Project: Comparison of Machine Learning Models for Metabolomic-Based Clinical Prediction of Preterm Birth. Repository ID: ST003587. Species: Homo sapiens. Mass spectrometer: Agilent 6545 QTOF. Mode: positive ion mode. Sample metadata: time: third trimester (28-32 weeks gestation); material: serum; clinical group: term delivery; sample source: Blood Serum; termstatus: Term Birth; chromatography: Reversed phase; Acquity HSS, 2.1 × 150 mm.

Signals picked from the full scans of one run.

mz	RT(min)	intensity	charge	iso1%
327.192	10.05	1.5e3	1	19
84.959	10.05	1.1e3	-	-
235.166	10.05	7.0e2	-	-
257.150	10.05	6.7e2	-	-
437.194	10.05	5.8e2	-	-
604.905	10.06	9.7e2	1	30
674.503	10.06	7.5e2	-	-
607.383	10.06	3.6e3	2	57
429.142	10.06	6.4e2	-	-
305.208	10.06	6.3e2	-	-
101.949	10.07	1.5e3	-	-
457.306	10.07	1.1e3	-	-
313.234	10.07	7.9e2	-	-
505.310	10.07	7.1e2	3	73
279.194	10.07	9.1e2	-	-
329.208	10.08	2.7e3	-	-
465.819	10.08	2.2e3	2	48
202.591	10.09	6.8e2	-	-
343.223	10.09	1.0e3	-	-
605.407	10.09	6.6e2	-	-
140.068	10.10	2.1e3	-	-
608.386	10.10	8.5e2	-	-
467.260	10.10	4.3e3	1	20
913.605	10.10	1.3e3	1	39
295.643	10.11	7.8e2	-	-
618.245	10.11	6.5e2	-	-
524.299	10.11	1.4e3	2	56
276.633	10.11	8.3e2	2	36
762.978	10.11	6.6e2	2	105
962.591	10.11	6.6e2	1	42
104.107	10.12	4.5e3	-	-
586.308	10.12	3.4e3	1	23
991.670	10.12	2.6e3	1	45
580.290	10.12	1.4e3	-	-
808.474	10.12	7.2e2	2	66
765.987	10.12	2.2e3	2	77
298.144	10.12	1.3e3	2	30
296.145	10.12	8.9e2	-	-
534.292	10.12	7.8e2	-	-
526.302	10.12	6.8e2	-	-
523.298	10.12	6.3e2	-	-
603.298	10.13	3.2e3	1	22
297.146	10.13	2.5e3	2	41
597.280	10.13	1.2e3	-	-
445.312	10.14	1.2e3	-	-
299.161	10.14	7.6e2	-	-
540.318	10.15	1.0e3	2	46
586.373	10.15	8.9e2	-	-
405.732	10.15	6.7e2	2	59
267.172	10.15	4.8e3	-	-
292.654	10.15	1.6e3	2	38
312.229	10.15	1.1e3	-	-
98.984	10.16	2.1e3	-	-
298.177	10.16	1.2e3	-	-
582.892	10.16	1.3e3	2	59
400.377	10.16	1.1e3	-	-
268.174	10.17	8.3e2	-	-
585.370	10.17	4.1e3	2	59
869.579	10.17	1.7e3	-	-
702.945	10.18	6.3e2	-	-
605.328	10.19	7.9e2	-	-
490.634	10.19	6.0e2	3	90
446.786	10.19	3.2e3	-	-
341.207	10.19	5.9e2	-	-
365.192	10.20	1.6e3	1	26
444.308	10.20	9.2e2	-	-
476.293	10.20	7.3e2	-	-
870.581	10.20	6.7e2	-	-
435.293	10.21	1.0e3	2	44
702.443	10.21	7.5e2	-	-
630.477	10.22	6.2e2	-	-
321.240	10.22	8.7e2	-	-
349.161	10.22	6.0e2	-	-
443.806	10.23	1.9e3	-	-
366.299	10.23	1.2e3	-	-
447.287	10.23	9.4e2	-	-
563.859	10.24	3.2e3	2	37
522.354	10.24	4.7e3	1	21
319.223	10.24	1.8e3	1	17
560.879	10.24	1.6e3	-	-
280.654	10.25	1.0e3	-	-
544.336	10.25	1.5e3	1	23
475.959	10.25	8.4e2	-	-
561.381	10.26	1.0e3	2	38
552.365	10.26	9.2e2	-	-
680.431	10.27	1.2e3	-	-
287.197	10.28	4.4e3	1	17
413.280	10.28	7.6e2	-	-
542.347	10.28	1.3e3	-	-
680.932	10.28	9.6e2	-	-
461.618	10.28	6.4e2	-	-
825.553	10.29	2.6e3	-	-
204.138	10.30	2.1e3	1	15
243.135	10.30	8.8e2	-	-
372.273	10.30	6.9e2	-	-
538.866	10.31	1.9e3	-	-
345.166	10.31	6.0e2	-	-
421.793	10.31	1.5e3	2	45
293.208	10.31	1.0e3	-	-
461.284	10.31	8.3e2	-	-
140.951	10.31	6.8e2	-	-
826.555	10.32	1.0e3	-	-
427.243	10.33	8.4e2	-	-
91.504	10.33	3.1e3	-	-
539.368	10.33	1.2e3	-	-
665.442	10.33	8.5e2	1	34
480.307	10.34	2.7e3	1	24
658.417	10.34	1.8e3	2	72
502.289	10.34	7.2e2	-	-
655.939	10.34	6.8e2	2	64
621.417	10.35	1.5e3	1	30
530.353	10.35	7.9e2	2	65
178.088	10.36	1.3e3	2	21
446.608	10.36	6.1e2	3	65
333.165	10.36	7.3e2	-	-
438.296	10.37	1.4e3	-	-
592.409	10.37	1.2e3	1	23
399.174	10.37	2.1e3	1	22
393.157	10.37	1.1e3	-	-
203.580	10.37	7.8e2	-	-
277.213	10.37	5.8e2	-	-
577.391	10.38	2.4e3	1	29
416.164	10.38	1.4e3	1	19
224.093	10.38	1.1e3	2	37
328.179	10.38	9.2e2	2	50
354.263	10.38	8.0e2	-	-
410.147	10.38	7.2e2	-	-
249.184	10.40	1.4e3	-	-
524.657	10.40	5.9e2	-	-
533.364	10.40	4.2e3	1	24
569.298	10.40	1.5e3	1	29
528.408	10.40	7.4e2	-	-
587.271	10.40	6.2e2	-	-
294.139	10.40	6.1e2	-	-
285.153	10.41	3.3e3	2	31
548.378	10.41	3.0e3	1	26
513.341	10.41	1.7e3	1	24
285.202	10.41	1.1e3	-	-
575.315	10.41	1.0e3	1	33
365.134	10.41	8.7e2	-	-
636.404	10.42	2.7e3	-	-
576.409	10.42	1.2e3	-	-
484.383	10.42	9.0e2	-	-
781.527	10.42	3.9e3	1	32
633.926	10.43	8.9e2	-	-
247.226	10.43	7.2e2	-	-
516.853	10.43	2.3e3	2	49
263.198	10.43	1.2e3	-	-
440.357	10.43	9.2e2	-	-
308.279	10.43	6.3e2	-	-
402.759	10.44	1.5e3	-	-
508.338	10.44	1.0e3	-	-
291.252	10.44	6.4e2	-	-
636.906	10.45	1.7e3	-	-
336.310	10.45	6.8e2	-	-
606.306	10.45	6.2e2	-	-
451.229	10.45	1.2e3	-	-
396.330	10.45	7.7e2	-	-
402.258	10.46	4.1e3	-	-
289.641	10.46	1.4e3	2	42
331.223	10.46	4.3e3	1	17
637.407	10.46	7.1e2	-	-
290.639	10.46	6.6e2	-	-
352.304	10.46	6.6e2	-	-
104.107	10.47	1.1e3	-	-
623.297	10.47	6.4e2	-	-
545.379	10.47	1.6e3	1	30
327.250	10.48	1.1e3	-	-
634.428	10.48	6.5e2	-	-
476.320	10.49	3.3e3	1	21
482.359	10.49	1.4e3	1	28
259.064	10.49	1.1e3	-	-
361.131	10.49	9.5e2	-	-
418.740	10.49	9.3e2	2	58
480.343	10.49	9.3e2	-	-
503.258	10.49	8.8e2	-	-
175.111	10.49	6.5e2	-	-
161.096	10.49	4.4e3	1	13
459.294	10.49	3.8e3	1	21
203.107	10.49	2.0e3	-	-
504.350	10.49	1.8e3	1	30
367.148	10.49	1.1e3	-	-
441.283	10.49	6.0e2	-	-
277.179	10.50	2.5e3	1	18
249.124	10.50	2.0e3	2	32
57.069	10.50	1.6e3	-	-
318.062	10.50	1.3e3	-	-
300.090	10.50	1.1e3	-	-
497.242	10.50	8.9e2	-	-
296.152	10.50	7.1e2	-	-
315.135	10.51	4.9e3	1	15
199.094	10.51	2.8e3	2	21
178.580	10.51	9.5e2	-	-
612.415	10.52	7.3e2	-	-
495.342	10.52	1.1e3	-	-
509.982	10.52	5.8e2	3	85
495.641	10.53	6.6e2	-	-
614.893	10.53	2.4e3	-	-
611.913	10.53	1.1e3	-	-
547.380	10.54	2.4e3	-	-
486.327	10.54	1.1e3	-	-
737.501	10.55	4.8e3	1	31
614.391	10.55	3.6e3	1	23
494.840	10.56	2.0e3	-	-
283.224	10.56	1.2e3	-	-
380.245	10.56	1.1e3	-	-
495.307	10.56	8.2e2	-	-
732.544	10.56	5.9e2	-	-
345.203	10.58	9.7e2	-	-
590.402	10.60	8.5e2	-	-
709.953	10.60	6.1e2	-	-
475.807	10.62	3.6e3	1	10
592.378	10.62	4.5e3	1	22
472.827	10.62	1.9e3	2	56
91.008	10.62	9.6e2	-	-
399.198	10.63	1.5e3	-	-
317.208	10.63	1.1e3	-	-
366.138	10.63	1.1e3	-	-
361.233	10.63	7.6e2	-	-
69.994	10.64	2.7e3	-	-
592.880	10.64	2.6e3	2	38
236.164	10.64	1.6e3	1	16
335.182	10.64	2.1e3	1	18
709.451	10.64	6.7e2	-	-
199.094	10.65	2.2e3	2	33
927.620	10.65	7.3e2	1	51
178.581	10.65	4.2e3	2	26
262.143	10.65	2.4e3	1	20
589.901	10.65	1.4e3	-	-
296.153	10.65	8.4e2	-	-
124.964	10.65	7.7e2	-	-
464.313	10.66	1.4e3	-	-
444.307	10.66	1.3e3	-	-
142.976	10.66	1.1e3	-	-
388.393	10.67	2.3e3	1	29
480.631	10.67	7.6e2	-	-
687.940	10.68	7.8e2	-	-
347.209	10.68	7.3e2	-	-
325.226	10.69	1.3e3	-	-
163.118	10.69	8.3e2	-	-
567.887	10.70	1.6e3	1	22
311.197	10.70	1.1e3	-	-
694.477	10.70	1.1e3	1	26
687.438	10.72	1.1e3	1	32
559.374	10.73	6.6e2	-	-
693.474	10.73	4.0e3	-	-
70.991	10.73	1.3e3	-	-
568.389	10.73	9.9e2	-	-
371.275	10.73	8.8e2	-	-
503.353	10.74	8.4e2	-	-
465.955	10.74	7.9e2	3	66
571.368	10.76	1.0e3	-	-
331.186	10.77	1.7e3	1	23
450.814	10.77	1.5e3	2	57
397.197	10.77	6.7e2	-	-
662.947	10.77	6.0e2	-	-
453.793	10.77	2.9e3	-	-
883.594	10.79	1.1e3	-	-
465.245	10.79	6.3e2	-	-
665.425	10.79	1.6e3	-	-
367.187	10.79	1.1e3	-	-
281.172	10.79	1.0e3	-	-
567.349	10.80	1.4e3	1	27
335.124	10.80	1.2e3	1	24
442.301	10.80	6.4e2	-	-
665.927	10.81	1.2e3	2	41
529.329	10.81	6.3e2	-	-
545.874	10.82	1.8e3	1	23
383.275	10.82	1.0e3	-	-
378.320	10.82	9.5e2	-	-
537.361	10.82	7.4e2	2	65
508.374	10.83	6.5e2	-	-
546.375	10.84	1.0e3	-	-
409.198	10.85	2.3e3	1	22
295.165	10.85	1.6e3	1	23
431.279	10.88	4.0e3	2	46
428.801	10.88	9.2e2	2	49
644.415	10.88	6.4e2	-	-
649.448	10.89	2.2e3	-	-
314.304	10.90	1.4e3	-	-
643.914	10.90	1.2e3	-	-
140.068	10.90	7.6e2	-	-
331.186	10.90	7.0e2	-	-
641.436	10.90	5.9e2	-	-
839.568	10.91	1.8e3	1	36
269.247	10.91	8.9e2	-	-
695.395	10.91	6.8e2	-	-
518.367	10.91	6.5e2	-	-
339.156	10.92	2.4e3	1	20
643.412	10.92	2.0e3	-	-
650.451	10.92	7.0e2	-	-
329.207	10.92	6.2e2	-	-
465.244	10.93	9.5e2	-	-
369.127	10.93	7.3e2	-	-
526.841	10.93	2.9e3	-	-
640.934	10.93	6.8e2	-	-
524.363	10.94	9.3e2	-	-
515.347	10.94	7.1e2	-	-
579.291	10.94	4.5e3	1	30
279.158	10.95	4.9e3	1	21
527.342	10.95	9.6e2	-	-
324.216	10.95	4.1e3	1	17
409.197	10.95	2.0e3	1	26
523.861	10.95	1.8e3	-	-
200.084	10.96	6.2e2	-	-
411.093	10.96	2.0e3	1	31
621.900	10.99	1.7e3	-	-
618.921	10.99	8.9e2	-	-
499.978	11.00	5.9e2	3	83
619.423	11.01	6.1e2	-	-
591.406	11.01	8.3e2	-	-
621.399	11.02	2.6e3	1	26
409.265	11.03	2.1e3	-	-
795.542	11.03	1.7e3	1	37
354.262	11.03	9.4e2	-	-
505.329	11.03	9.1e2	-	-
353.207	11.04	1.3e3	1	24
547.380	11.04	1.7e3	1	29
501.848	11.04	1.4e3	-	-
409.767	11.06	1.0e3	-	-
503.354	11.07	2.2e3	-	-
504.828	11.07	2.5e3	-	-
605.422	11.08	1.1e3	1	30
327.228	11.09	2.4e3	1	17
331.223	11.09	2.3e3	1	16
459.328	11.10	3.0e3	1	19
502.350	11.10	8.4e2	2	44
599.386	11.11	2.8e3	2	63
415.302	11.12	4.8e3	1	19
297.239	11.12	9.6e2	-	-
166.070	11.12	5.8e2	-	-
485.303	11.12	5.8e2	-	-
186.584	11.13	1.1e3	-	-
694.446	11.13	7.0e2	-	-
596.908	11.14	1.0e3	2	68
223.988	11.16	6.1e2	-	-
482.313	11.20	4.2e3	2	45
361.176	11.20	1.9e3	1	22
387.252	11.20	5.9e2	-	-
751.516	11.21	1.5e3	1	39
577.373	11.21	2.8e3	-	-
480.337	11.21	6.4e2	-	-
574.895	11.22	1.1e3	-	-
581.364	11.22	7.3e2	-	-
545.306	11.22	6.0e2	-	-
479.835	11.24	1.2e3	-	-
578.375	11.25	6.3e2	-	-
373.233	11.26	5.9e2	-	-
575.396	11.27	6.3e2	-	-
349.176	11.27	1.4e3	1	24
577.874	11.28	1.6e3	-	-
672.433	11.28	9.4e2	2	84
439.188	11.31	1.3e3	1	26
211.112	11.31	6.0e2	-	-
385.168	11.31	5.9e2	-	-
201.976	11.32	1.1e3	-	-
555.861	11.33	1.5e3	-	-
460.300	11.33	2.8e3	1	14
509.307	11.33	1.1e3	-	-
375.249	11.33	5.9e2	-	-
457.822	11.35	8.0e2	-	-
460.801	11.35	1.2e3	2	32
552.882	11.35	8.8e2	-	-
321.239	11.35	7.7e2	-	-
556.363	11.35	5.8e2	-	-
555.360	11.37	2.7e3	-	-
391.186	11.37	1.0e3	-	-
707.490	11.39	9.9e2	1	43
650.420	11.40	1.1e3	1	35
553.383	11.40	5.8e2	-	-
361.176	11.41	1.9e3	1	19
650.921	11.42	7.4e2	-	-
315.228	11.44	8.7e2	-	-
479.260	11.44	1.3e3	1	31
327.228	11.45	2.3e3	1	19
336.288	11.45	1.1e3	-	-
723.427	11.46	5.8e2	-	-
530.869	11.47	9.5e2	-	-
605.422	11.47	7.1e2	-	-
533.347	11.48	2.2e3	2	59
561.396	11.48	9.3e2	1	29
628.909	11.50	8.0e2	2	40
303.231	11.50	5.9e2	-	-
325.212	11.51	1.2e3	1	25
438.286	11.52	1.4e3	2	44
628.407	11.52	1.2e3	-	-
517.369	11.53	7.9e2	-	-
531.370	11.53	6.7e2	-	-
473.343	11.54	8.4e2	-	-
233.190	11.55	7.3e2	-	-
429.317	11.57	8.0e2	-	-
606.394	11.61	1.1e3	2	68
512.502	11.62	2.1e3	1	31
508.855	11.62	7.6e2	-	-
511.334	11.63	1.8e3	1	22
511.835	11.65	1.0e3	-	-
416.274	11.65	6.9e2	-	-
331.223	11.65	6.2e2	-	-
425.213	11.65	6.1e2	-	-
311.218	11.69	8.0e2	-	-
